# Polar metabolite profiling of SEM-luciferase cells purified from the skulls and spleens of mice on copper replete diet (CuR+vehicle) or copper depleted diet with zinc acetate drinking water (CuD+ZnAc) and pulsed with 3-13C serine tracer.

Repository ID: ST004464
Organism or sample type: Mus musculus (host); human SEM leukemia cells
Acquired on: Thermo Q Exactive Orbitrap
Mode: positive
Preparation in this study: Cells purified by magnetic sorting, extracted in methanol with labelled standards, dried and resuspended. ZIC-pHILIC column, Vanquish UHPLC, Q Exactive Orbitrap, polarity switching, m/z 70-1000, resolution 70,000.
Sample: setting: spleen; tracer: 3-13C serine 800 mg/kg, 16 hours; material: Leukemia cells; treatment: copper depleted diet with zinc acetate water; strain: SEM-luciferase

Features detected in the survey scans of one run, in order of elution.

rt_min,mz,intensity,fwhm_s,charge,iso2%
3.05,90.547,4.1e5,51,-,-
3.05,137.070,3.8e5,16,-,-
3.05,570.423,3.1e5,65,-,-
3.05,791.532,2.5e5,24,-,-
3.05,403.096,2.3e5,28,-,-
3.05,412.298,2.3e5,22,-,-
3.05,719.544,2.0e5,26,-,-
3.05,360.346,1.6e5,30,-,-
3.07,71.939,6.7e5,71,-,-
3.07,71.938,5.0e5,76,-,-
3.07,412.914,4.4e5,24,-,-
3.07,449.955,3.9e5,29,-,-
3.07,428.926,3.5e5,16,-,-
3.07,446.202,2.5e5,31,-,-
3.07,269.203,2.5e5,85,-,-
3.07,813.515,2.4e5,15,-,-
3.07,751.378,2.3e5,15,-,-
3.07,419.090,1.7e5,7,-,-
3.07,305.145,1.6e5,7,-,-
3.09,420.933,6.8e5,53,-,-
3.09,146.117,3.2e5,11,-,-
3.09,205.095,2.9e5,15,-,-
3.09,72.050,2.7e5,67,-,-
3.09,72.049,2.3e5,70,-,-
3.09,370.312,2.2e5,55,-,-
3.09,446.003,2.0e5,7,-,-
3.09,201.086,2.0e5,9,-,-
3.09,840.542,1.7e5,14,-,-
3.09,422.298,1.6e5,9,-,-
3.11,791.936,4.0e5,21,-,-
3.11,150.054,2.5e5,16,-,-
3.11,830.876,2.3e5,25,-,-
3.11,346.294,2.1e5,18,-,-
3.11,156.065,1.8e5,13,-,-
3.11,90.066,1.6e5,10,-,-
3.11,377.244,1.6e5,5,-,-
3.13,359.188,2.1e5,14,-,-
3.13,190.107,1.8e5,17,-,-
3.15,290.077,2.2e5,8,-,-
3.15,609.354,1.9e5,17,-,-
